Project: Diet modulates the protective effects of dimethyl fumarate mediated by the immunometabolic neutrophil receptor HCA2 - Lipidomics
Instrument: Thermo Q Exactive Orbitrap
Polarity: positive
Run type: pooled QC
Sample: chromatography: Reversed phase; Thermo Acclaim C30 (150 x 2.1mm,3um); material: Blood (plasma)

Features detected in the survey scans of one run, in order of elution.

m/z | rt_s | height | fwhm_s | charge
2021.9708 | 681 | 3.3e6 | 16 | 1
1560.1941 | 681 | 3.0e6 | 15 | 1
1581.1619 | 681 | 1.9e6 | 13 | -
798.5997 | 684 | 1.1e7 | 19 | 1
1201.3812 | 684 | 1.1e7 | 19 | 2
1576.1267 | 684 | 6.3e6 | 10 | 1
882.6042 | 684 | 3.2e6 | 13 | -
1652.1768 | 684 | 2.7e6 | 10 | -
790.5319 | 684 | 2.6e6 | 13 | 1
637.5543 | 684 | 2.3e6 | 13 | -
1606.1927 | 684 | 2.2e6 | 26 | -
1628.1681 | 684 | 1.8e6 | 16 | 2
1598.6612 | 684 | 1.7e6 | 10 | -
1637.1667 | 684 | 1.4e6 | 13 | -
1630.6573 | 684 | 1.4e6 | 16 | -
2024.4423 | 684 | 1.3e6 | 10 | -
2029.9590 | 684 | 1.1e6 | 13 | -
1637.6736 | 684 | 1.0e6 | 10 | -
809.6481 | 687 | 1.1e7 | 16 | -
605.5507 | 687 | 9.2e6 | 13 | 1
1662.1635 | 687 | 3.7e6 | 19 | 1
809.0857 | 687 | 2.9e6 | 19 | -
1235.3750 | 687 | 1.9e6 | 16 | 2
1213.3764 | 687 | 1.7e6 | 13 | 2
1468.8909 | 687 | 1.7e6 | 13 | 1
1485.9162 | 687 | 1.2e6 | 10 | -
1674.1617 | 687 | 1.2e6 | 13 | -
1475.1065 | 687 | 1.1e6 | 16 | 1
1636.1459 | 687 | 8.4e5 | 16 | -
1188.3768 | 687 | 7.9e5 | 16 | 2
1731.1564 | 687 | 7.2e5 | 13 | -
1231.8596 | 687 | 7.2e5 | 10 | -
1269.3650 | 687 | 5.5e5 | 13 | 2
824.5580 | 691 | 3.8e6 | 22 | 1
831.6373 | 691 | 1.8e6 | 16 | -
827.5891 | 691 | 1.5e6 | 13 | 1
811.6637 | 691 | 1.3e6 | 16 | -
820.5819 | 691 | 1.2e6 | 13 | -
845.6507 | 691 | 9.1e5 | 13 | -
611.5417 | 691 | 8.2e5 | 13 | -
749.5039 | 691 | 8.2e5 | 16 | -
832.5819 | 694 | 9.4e6 | 22 | -
782.5704 | 694 | 7.6e6 | 58 | 1
893.5613 | 694 | 2.7e6 | 16 | 1
944.5584 | 694 | 2.3e6 | 16 | -
870.5980 | 694 | 1.6e6 | 13 | -
900.5724 | 694 | 1.3e6 | 13 | -
771.6423 | 694 | 1.2e6 | 13 | -
890.5884 | 694 | 1.2e6 | 16 | -
718.5752 | 697 | 1.2e7 | 19 | 1
748.5864 | 697 | 9.2e6 | 16 | 1
745.6235 | 697 | 3.4e6 | 19 | 1
806.5683 | 697 | 1.7e6 | 70 | 1
870.6610 | 697 | 1.7e6 | 13 | 1
781.5598 | 697 | 5.6e5 | 13 | -
825.6193 | 700 | 8.7e6 | 16 | -
766.5371 | 700 | 4.5e6 | 12 | -
835.6675 | 700 | 4.2e6 | 16 | -
1530.1477 | 700 | 3.8e6 | 12 | 1
844.6192 | 700 | 3.5e6 | 12 | 1
884.6153 | 700 | 2.4e6 | 12 | -
1226.8936 | 700 | 1.7e6 | 16 | 2
689.5136 | 700 | 1.5e6 | 13 | -
1442.8730 | 700 | 1.2e6 | 16 | -
753.6127 | 700 | 9.7e5 | 47 | -
1580.1612 | 704 | 8.8e6 | 14 | 1
1644.1920 | 704 | 8.3e6 | 17 | 1
770.6067 | 704 | 8.1e6 | 20 | 1
926.5863 | 704 | 6.8e6 | 26 | 1
836.5506 | 704 | 6.2e6 | 14 | 1
796.5839 | 704 | 5.7e6 | 29 | -
1602.1390 | 704 | 3.4e6 | 10 | 1
846.6361 | 704 | 3.0e6 | 16 | 1
1632.2205 | 704 | 3.0e6 | 14 | 1
752.5602 | 704 | 3.0e6 | 14 | 1
684.5569 | 704 | 2.5e6 | 14 | -
1578.1455 | 704 | 2.4e6 | 14 | 1
874.5718 | 704 | 2.2e6 | 20 | 1
1645.6993 | 704 | 1.9e6 | 14 | 1
1239.3962 | 704 | 1.7e6 | 17 | 2
1684.2187 | 704 | 1.5e6 | 20 | -
667.5294 | 704 | 1.1e6 | 16 | -
1712.1810 | 704 | 1.0e6 | 20 | 1
1668.1884 | 704 | 1.0e6 | 23 | 1
766.5730 | 704 | 1.0e6 | 26 | -
943.5747 | 704 | 9.9e5 | 29 | -
1694.2080 | 707 | 7.9e6 | 14 | 1
1556.1623 | 707 | 6.4e6 | 14 | 1
1252.4027 | 707 | 5.6e6 | 17 | 2
1621.1954 | 707 | 5.2e6 | 23 | -
1586.2121 | 707 | 4.2e6 | 17 | 1
1611.2159 | 707 | 4.2e6 | 14 | 1
1670.7102 | 707 | 3.6e6 | 14 | -
1264.4037 | 707 | 2.9e6 | 14 | 2
2065.0115 | 707 | 2.3e6 | 10 | -
982.6891 | 707 | 2.2e6 | 14 | 1
1738.1973 | 707 | 2.2e6 | 17 | 1
2064.5104 | 707 | 2.0e6 | 10 | 1
1692.7014 | 707 | 1.7e6 | 10 | 1
1682.2069 | 707 | 1.7e6 | 14 | 2
